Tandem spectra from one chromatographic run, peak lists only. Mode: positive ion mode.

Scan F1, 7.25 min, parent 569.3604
M/Z|I
87.0508|1.2
117.0952|1.4
131.0733|2.6
175.1382|1.5
242.2841|1.0
361.1838|1.6
477.2667|1.8
533.3525|6.8
533.8497|3.3
534.3516|1.6
540.3576|2.1
540.8184|0.9
569.3596|100.0

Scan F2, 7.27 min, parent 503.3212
M/Z|I
131.0735|3.3
145.1052|2.7
273.1701|2.4
451.2760|5.6
467.3091|52.2
467.8120|21.6
468.3152|9.2
468.8094|2.7
501.3559|12.1
503.3198|100.0

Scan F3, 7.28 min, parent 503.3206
M/Z|I
103.0782|2.8
115.0816|2.1
131.0733|3.9
153.0721|2.9
201.1015|2.3
230.1218|2.4
451.2765|4.1
467.3106|41.8
467.7649|2.8
467.8124|24.8
468.3152|9.2
500.3757|3.4
501.3525|6.7
503.3209|100.0

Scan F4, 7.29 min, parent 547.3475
M/Z|I
117.0944|1.9
131.0744|3.1
236.0759|1.2
317.1868|1.0
433.2408|1.2
511.3327|5.8
511.8380|3.8
512.3384|2.5
518.3480|1.8
518.8461|1.3
519.3619|1.1
523.3171|1.2
545.3398|1.1
547.3470|100.0

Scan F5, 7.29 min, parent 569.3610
M/Z|I
103.0796|1.3
117.0949|1.6
131.0744|1.8
142.9443|0.9
147.0691|0.9
157.1029|0.9
175.1441|1.0
209.1023|0.9
361.1856|1.3
419.2291|1.2
477.2746|1.6
533.3528|2.9
533.8472|1.8
535.3122|2.3
540.3580|2.4
540.8517|1.5
569.3608|100.0

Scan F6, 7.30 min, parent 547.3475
M/Z|I
87.0461|1.0
103.0426|1.0
117.0932|2.8
131.0750|1.2
148.0097|1.0
175.1349|1.7
236.0795|1.3
237.0809|1.0
313.2007|1.1
317.1558|1.2
375.2044|2.5
433.2465|1.7
434.2476|1.2
505.3168|2.2
511.3407|2.9
511.8396|2.8
518.3494|1.9
518.8452|1.0
523.3356|1.7
547.3492|100.0

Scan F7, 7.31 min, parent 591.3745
M/Z|I
95.0917|1.9
151.0819|2.5
277.2210|1.8
347.1749|1.9
555.3569|9.2
556.3643|2.1
562.3665|2.3
589.4100|2.4
591.3739|100.0

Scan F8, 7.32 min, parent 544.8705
M/Z|I
117.0924|50.8
131.0740|50.8
175.1342|43.1
375.2016|95.9
403.2310|44.7
433.2296|65.0
433.4764|40.1
491.2815|43.1
505.3214|39.1
511.3435|79.2
511.8399|41.1
518.3469|100.0
523.3292|75.1
541.8434|42.7
543.3243|43.1

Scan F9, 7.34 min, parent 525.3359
M/Z|I
131.0745|3.1
175.1362|3.5
389.2244|2.8
489.3253|5.8
489.8257|3.2
496.3360|3.5
496.8211|2.5
525.3362|100.0

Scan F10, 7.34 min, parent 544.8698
M/Z|I
245.1632|32.1
491.2812|35.8
505.3218|28.7
506.3305|35.4
511.3404|100.0
518.3472|56.7
518.8425|29.5
519.3381|31.3
523.3360|41.0

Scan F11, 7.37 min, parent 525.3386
M/Z|I
117.0960|1.9
142.9433|1.5
341.3087|1.8
448.2611|1.7
489.8271|2.8
496.3348|3.8
525.3347|100.0

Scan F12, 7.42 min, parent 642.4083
M/Z|I
131.0738|13.2
132.0756|3.8
165.0948|11.2
199.0240|3.3
339.2202|7.2
343.2237|3.8
346.2785|2.3
357.2311|8.9
375.2480|2.6
469.3670|24.3
470.3696|4.9
606.3978|17.5
606.9014|10.1
607.3994|3.1
613.4001|2.3
642.4080|100.0

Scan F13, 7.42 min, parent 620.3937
M/Z|I
117.0953|2.4
131.0738|8.5
189.1083|2.4
300.8834|2.0
321.2398|3.9
353.2005|4.1
584.3828|18.2
584.8850|18.0
585.3885|6.3
585.8929|1.9
620.3956|100.0

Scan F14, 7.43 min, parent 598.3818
M/Z|I
103.0807|2.3
117.0954|2.3
131.0753|7.6
230.1219|5.6
299.2627|2.0
462.2613|1.7
562.3746|24.7
562.8742|14.1
563.3722|3.5
598.3817|100.0

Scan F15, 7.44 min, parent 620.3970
M/Z|I
81.0351|1.6
103.0792|3.3
117.0957|2.9
131.0735|7.3
175.1388|2.1
321.2440|1.6
371.2041|2.1
540.0094|2.3
584.3834|12.7
584.8841|7.4
585.3851|3.3
585.8924|2.6
617.4023|2.6
620.3952|100.0

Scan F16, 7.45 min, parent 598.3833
M/Z|I
117.0942|1.8
131.0744|4.7
259.1436|1.7
562.3717|8.7
562.8764|5.7
563.3729|4.3
598.3820|100.0

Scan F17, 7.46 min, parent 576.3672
M/Z|I
103.0444|3.8
131.0757|6.9
175.1357|2.2
201.1016|2.4
230.1201|2.8
540.3604|19.6
540.8616|10.5
541.3564|4.3
573.3466|1.9
576.3695|100.0

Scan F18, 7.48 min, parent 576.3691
M/Z|I
117.0950|2.1
131.0736|4.8
540.3594|8.7
540.8601|8.3
541.3600|3.2
548.3701|1.5
573.3378|2.3
573.3663|2.4
576.3698|100.0

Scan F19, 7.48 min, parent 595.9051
M/Z|I
103.0431|30.3
117.0951|71.3
131.0741|59.2
175.1381|39.7
313.1955|26.0
477.2685|26.8
525.3459|24.0
562.3682|100.0
562.8717|48.4
563.3760|33.7
569.3777|65.3
569.8787|40.5
594.3467|21.3
594.4011|21.6

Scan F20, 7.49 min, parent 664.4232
M/Z|I
117.0962|4.9
131.0748|3.6
133.0896|3.6
201.1016|2.2
313.1961|2.4
377.1835|2.2
628.3921|6.3
628.8968|3.0
661.4711|3.0
662.4017|11.4
664.4235|100.0

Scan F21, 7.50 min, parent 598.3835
M/Z|I
87.0476|0.8
103.0461|1.1
117.0959|3.7
131.0732|1.9
175.1367|2.3
233.1780|1.0
291.2189|0.8
303.1463|1.1
313.1950|1.0
361.1883|1.5
371.2405|1.1
419.2286|1.2
535.3248|1.2
562.3697|3.6
562.8710|2.3
563.3730|1.3
569.3749|2.4
569.8791|1.7
593.3566|1.2
595.2834|1.0
595.3571|0.7
598.3818|100.0

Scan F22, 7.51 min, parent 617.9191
M/Z|I
103.0425|39.8
108.0935|33.5
117.0941|76.8
131.0747|61.8
157.1066|42.9
157.1268|31.9
165.0968|31.9
175.1358|43.3
347.1698|32.7
405.2066|38.2
557.6992|38.6
579.3365|41.3
584.3782|100.0
584.8849|50.8
591.3918|48.8
592.4049|44.1
614.4180|70.8
614.9094|56.3
615.4100|35.4
616.3401|33.5

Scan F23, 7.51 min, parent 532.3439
M/Z|I
131.0732|5.7
175.1368|1.9
181.0850|2.3
273.1670|2.0
447.2878|2.0
496.3349|39.0
496.8315|28.9
497.3365|10.3
497.8426|3.1
532.3435|100.0

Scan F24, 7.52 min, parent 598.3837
M/Z|I
117.0964|3.3
131.0724|0.8
157.1078|0.8
175.1414|1.1
205.1109|1.0
233.1781|1.2
303.1405|1.5
313.2022|0.9
361.1840|1.3
371.2447|1.1
389.2540|0.8
419.2234|1.5
477.2679|0.9
535.3109|2.1
536.3069|0.9
562.3774|2.3
562.8776|1.0
569.3739|2.5
569.8829|2.0
593.3524|1.4
594.3527|0.7
598.3824|100.0

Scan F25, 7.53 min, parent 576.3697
M/Z|I
117.0957|2.6
131.0740|1.6
175.1356|1.0
233.1803|1.5
313.2051|1.0
375.2019|2.6
433.2450|1.4
491.2921|1.2
492.2928|1.0
540.3566|3.3
540.8571|1.0
541.3581|0.8
547.3658|2.4
547.8679|1.0
576.3691|100.0

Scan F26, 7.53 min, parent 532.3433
M/Z|I
131.0763|7.2
132.0753|2.5
259.1364|2.4
389.2554|2.3
403.2325|2.0
496.3332|48.3
496.8352|25.9
497.3357|7.6
497.8384|2.9
532.3432|100.0

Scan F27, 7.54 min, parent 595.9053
M/Z|I
99.0830|66.7
117.0944|88.9
175.1352|87.6
205.1089|59.0
233.1828|48.3
303.1417|36.3
313.2069|41.0
314.2029|40.6
361.1877|72.2
419.2238|41.5
477.2676|55.6
535.3086|38.9
562.3692|100.0
569.3830|75.6
569.8875|70.1
592.3937|47.0
593.3534|68.8
594.3535|64.6

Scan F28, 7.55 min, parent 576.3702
M/Z|I
87.0478|1.4
99.0851|1.6
103.0426|1.8
117.0939|3.0
131.0734|0.9
175.1391|1.5
194.1096|0.9
313.2007|1.4
375.2031|2.8
433.2430|1.7
491.2824|0.8
540.3571|1.5
540.8557|2.2
547.3673|3.7
547.8691|1.2
548.3687|1.0
573.3531|1.4
576.3694|100.0

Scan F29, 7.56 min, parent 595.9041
M/Z|I
99.0845|26.9
103.0403|26.6
115.0796|32.5
117.0937|43.0
131.0745|29.7
175.1384|44.8
419.2229|31.1
462.2667|36.0
562.3695|100.0
569.3884|51.8
569.8892|38.8
592.3974|38.1

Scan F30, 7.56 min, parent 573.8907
M/Z|I
103.0423|33.3
117.0959|87.7
131.0756|42.6
175.1390|48.5
313.2069|32.1
375.2030|70.9
433.2495|77.6
540.3591|100.0
540.8589|38.8
547.3610|85.3
547.8627|36.3
548.3687|46.0

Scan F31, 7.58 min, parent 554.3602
M/Z|I
99.0840|1.8
117.0940|2.9
331.2132|2.2
389.2130|1.9
447.2592|3.1
518.3432|2.9
525.3503|2.8
525.8569|2.9
554.3552|100.0

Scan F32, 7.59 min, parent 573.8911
M/Z|I
117.0945|91.4
133.0918|81.2
433.2391|45.2
491.2744|43.1
540.3606|99.5
540.8625|100.0
547.3658|73.1
548.3690|38.6

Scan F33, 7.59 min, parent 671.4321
M/Z|I
117.0944|3.4
131.0737|25.6
635.4141|19.9
635.9232|10.2
636.4161|10.2
671.4285|100.0

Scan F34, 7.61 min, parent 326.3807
M/Z|I
186.2246|26.4
326.3805|100.0

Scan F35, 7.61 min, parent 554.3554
M/Z|I
117.0950|1.9
175.1384|2.1
186.1255|1.4
331.1652|1.2
447.2563|2.1
525.3483|5.3
525.8555|5.2
526.3578|1.4
554.3547|100.0

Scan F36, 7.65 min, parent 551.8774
M/Z|I
117.0573|48.7
175.1396|39.1
389.2234|49.2
447.2560|62.9
525.3547|100.0
525.8551|56.3
526.3603|41.1

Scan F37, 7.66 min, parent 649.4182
M/Z|I
99.0855|2.3
117.0962|3.2
131.0757|5.1
463.2553|1.7
471.3802|2.0
613.4011|10.8
613.9112|5.8
614.4147|4.3
647.4334|3.7
649.4159|100.0

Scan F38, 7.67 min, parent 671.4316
M/Z|I
99.0854|1.5
103.0422|1.5
117.0962|4.8
131.0749|3.3
157.1284|1.7
175.1351|2.8
233.1794|1.8
348.2901|2.3
389.2498|2.5
565.3139|1.3
623.3658|1.4
635.4156|5.2
635.9098|1.4
642.4295|3.6
642.9294|2.0
671.4307|100.0

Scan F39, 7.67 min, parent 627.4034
M/Z|I
117.0963|2.9
131.0745|8.4
175.1407|2.3
591.3903|7.7
591.8947|6.3
592.3911|2.4
598.3960|1.7
627.4036|100.0

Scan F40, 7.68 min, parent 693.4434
M/Z|I
99.0851|2.5
103.0449|2.1
117.0947|7.4
131.0740|2.5
175.1372|4.6
186.1291|3.5
233.1806|1.7
377.1838|2.0
435.2229|2.9
551.3132|2.2
657.4187|2.5
664.4529|2.7
664.9548|2.0
665.4434|1.7
667.3881|1.8
690.4503|2.5
691.4535|3.6
693.4428|100.0

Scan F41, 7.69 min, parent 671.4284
M/Z|I
99.0833|1.2
103.0419|1.5
117.0957|2.9
131.0738|1.2
157.1092|1.5
158.0787|1.3
175.1361|2.4
233.1798|1.3
315.1447|1.1
331.2094|1.3
449.2366|1.5
507.2737|1.3
565.3228|1.2
623.3688|1.2
635.4141|1.5
635.9186|1.0
642.4226|3.6
642.9262|1.5
671.4307|100.0

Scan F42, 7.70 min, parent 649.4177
M/Z|I
87.0455|1.0
99.0844|1.8
103.0415|1.2
117.0947|2.1
131.0732|1.8
175.1373|3.0
186.1291|1.2
389.2532|1.2
405.2157|1.2
429.2933|1.0
463.2606|1.8
471.3864|2.0
521.2946|2.2
613.4104|3.4
613.9044|1.4
621.4182|1.3
637.3845|1.2
638.3837|1.2
647.4373|2.1
649.4180|100.0

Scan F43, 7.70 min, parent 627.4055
M/Z|I
103.0408|0.7
108.0908|0.9
117.0946|4.7
131.0748|0.7
147.0666|1.1
157.1260|0.8
175.1358|2.2
186.1291|0.9
233.1741|0.9
313.2008|1.7
331.2093|0.7
361.1850|1.9
371.2456|0.7
419.2236|1.5
535.3163|1.1
591.3893|2.9
591.8964|1.7
592.4039|0.9
593.3560|1.0
598.3928|0.7
598.8942|1.7
627.4040|100.0

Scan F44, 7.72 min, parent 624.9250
M/Z|I
87.0509|21.6
99.0852|15.0
103.0444|34.8
115.0791|24.1
117.0955|69.8
157.1278|32.4
175.1375|36.7
233.1751|17.2
313.2014|32.9
361.1936|21.4
371.2437|24.7
419.2284|34.5
591.3946|35.0
591.8936|20.9
593.3467|31.9
594.3619|14.7
598.4020|37.1
599.3995|18.3
621.4219|24.1
621.9255|19.8
622.0315|100.0
623.0293|15.2

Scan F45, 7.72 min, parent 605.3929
M/Z|I
103.0812|1.0
108.0912|1.0
117.0932|3.2
131.0733|1.9
133.0904|1.0
165.0949|4.8
166.0945|1.3
175.1355|1.6
233.1774|1.3
375.1916|1.2
487.3206|1.1
491.2833|1.9
547.3633|1.5
549.3197|1.0
569.3849|3.0
569.8796|2.0
570.3930|1.4
576.3892|2.0
576.8916|2.5
577.3853|1.2
605.3899|100.0

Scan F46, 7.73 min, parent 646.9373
M/Z|I
81.0360|27.0
108.0913|33.2
117.0954|87.5
131.0726|34.8
157.1073|51.1
175.1362|51.4
233.1797|100.0
313.2010|31.7
347.1751|38.5
371.2393|30.7
389.2538|33.2
471.3819|51.1
521.2924|32.9
613.3699|37.0
613.9088|43.6
620.4170|37.0
620.9151|37.9
637.3746|51.7
643.4353|75.2
643.9349|38.9
644.4354|30.4
645.3842|34.5

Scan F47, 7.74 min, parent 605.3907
M/Z|I
87.0488|2.2
103.0403|1.0
117.0949|5.2
131.0723|1.0
157.1079|0.9
165.0951|5.9
175.1376|1.7
233.1760|1.3
371.2512|1.0
375.2000|2.5
389.2486|1.0
433.2421|1.3
491.2812|1.1
547.3033|1.0
549.3237|1.0
569.3842|2.2
569.8794|1.7
576.3821|2.1
576.8957|1.7
602.3879|1.0
603.4166|1.4
605.3912|100.0

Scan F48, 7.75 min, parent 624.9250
M/Z|I
99.0837|15.3
103.0434|38.3
117.0956|71.7
131.0735|19.3
157.1261|16.1
175.1367|36.1
186.1265|14.9
233.1841|20.7
331.2155|15.0
389.2517|18.8
419.2275|39.7
477.2749|17.5
535.3174|23.9
591.3846|23.8
592.3890|15.7
593.3600|27.9
598.3965|21.8
598.9100|25.1
621.4066|58.2
621.9252|19.7
622.0281|100.0
623.3802|15.4

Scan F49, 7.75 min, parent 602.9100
M/Z|I
103.0441|23.1
115.0795|35.9
117.0947|100.0
157.1090|18.5
157.1257|24.3
161.0846|38.9
165.0953|29.6
175.1380|61.8
233.1777|40.3
245.1241|18.8
313.1986|20.8
317.1662|23.4
375.2059|34.0
429.2826|35.9
433.2435|37.0
491.2832|30.8
549.3230|48.1
569.3844|33.1
576.3967|41.9
576.8918|41.0
599.4044|28.0
601.3567|39.8

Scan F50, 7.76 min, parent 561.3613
M/Z|I
131.0748|5.9
385.2198|2.7
519.2943|2.5
525.3521|39.6
525.8553|19.2
526.3562|8.5
526.8555|4.2
558.3555|5.2
559.3637|3.9
561.3642|100.0

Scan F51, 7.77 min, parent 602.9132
M/Z|I
87.0476|41.6
103.0441|88.0
117.0958|83.8
131.0762|52.6
157.1229|52.2
161.0844|52.9
165.0947|100.0
175.1372|96.6
233.1800|46.7
317.1623|27.8
371.2474|29.9
429.2888|28.5
433.2456|84.2
549.3250|74.9
569.3813|66.0
569.8854|46.0
576.3830|76.3
576.8801|36.1
577.3932|29.9
599.3956|44.7
601.3692|27.1

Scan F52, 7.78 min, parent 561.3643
M/Z|I
157.1272|3.9
175.1386|2.9
498.7976|3.4
525.3513|40.1
525.8560|20.4
526.3538|7.7
526.8564|4.5
558.3536|2.8
558.6887|6.7
559.0374|3.6
559.3879|5.7
561.3627|100.0

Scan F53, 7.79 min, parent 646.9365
M/Z|I
117.0952|44.1
131.0749|53.2
163.1007|25.7
175.1384|28.4
347.1725|23.7
405.2128|28.1
643.4357|100.0
644.4206|36.3
645.4186|28.1

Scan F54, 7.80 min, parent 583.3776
M/Z|I
117.0959|6.0
131.0729|1.8
175.1332|3.2
233.1770|2.1
554.3687|2.9
554.8751|3.4
583.3770|100.0

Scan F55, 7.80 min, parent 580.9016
M/Z|I
117.0938|91.9
157.1283|44.8
175.1378|41.9
389.2219|40.9
447.2657|54.8
554.3658|100.0
554.8687|40.0
563.3417|47.6
563.6898|36.7
579.3483|39.5

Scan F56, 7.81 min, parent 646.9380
M/Z|I
117.0959|68.8
131.0748|83.3
175.1375|49.1
463.2489|38.2
613.3999|39.5
643.3708|36.8
643.4357|100.0
643.9376|65.8

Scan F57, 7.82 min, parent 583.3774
M/Z|I
115.0796|1.1
117.0564|1.3
117.0962|2.1
131.0737|1.3
175.1353|1.5
255.1597|1.1
331.1852|1.8
389.2139|1.6
389.2532|2.4
447.2626|1.5
505.3036|1.1
505.3423|1.0
547.3683|3.1
547.8698|1.2
554.3740|5.6
554.8772|4.3
558.0258|1.2
563.3407|1.5
583.3781|100.0

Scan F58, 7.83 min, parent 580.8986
M/Z|I
87.0499|25.9
117.0609|27.6
117.0941|62.4
157.1097|31.1
175.1361|38.2
233.1807|29.1
255.1567|27.1
313.2036|24.5
389.2172|54.4
447.2612|47.0
505.2994|21.7
547.3690|27.1
554.3745|100.0
554.8749|59.0
563.3439|28.8
579.3488|32.5

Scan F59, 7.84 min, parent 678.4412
M/Z|I
131.0747|14.0
642.4261|9.3
642.9290|10.4
643.4353|6.4
675.4004|3.0
676.4221|10.0
678.4390|100.0

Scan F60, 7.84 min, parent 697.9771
M/Z|I
117.0950|29.1
131.0728|100.0
233.1792|41.8
664.4462|94.3
664.9462|31.9
665.4438|35.1
694.4521|68.1
694.9361|27.3

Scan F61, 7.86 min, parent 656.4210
M/Z|I
115.0814|2.8
117.0940|3.5
131.0748|9.7
620.4124|8.9
620.9116|8.3
621.4252|3.5
656.4222|100.0

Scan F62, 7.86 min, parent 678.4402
M/Z|I
103.0790|3.2
117.0961|3.1
131.0759|9.0
175.1409|8.2
233.1777|4.0
642.4296|6.9
642.9371|4.8
649.4279|3.8
676.4120|3.9
678.4373|100.0

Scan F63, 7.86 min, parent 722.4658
M/Z|I
117.0951|7.0
133.0897|3.5
157.1232|2.3
175.1390|5.2
177.1174|2.6
186.1281|4.7
233.1773|4.0
371.2461|2.0
377.1810|2.5
389.2534|2.2
435.2125|1.8
551.3083|1.8
609.3451|2.3
693.9688|3.7
722.4644|100.0

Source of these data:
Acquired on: impact
Sample: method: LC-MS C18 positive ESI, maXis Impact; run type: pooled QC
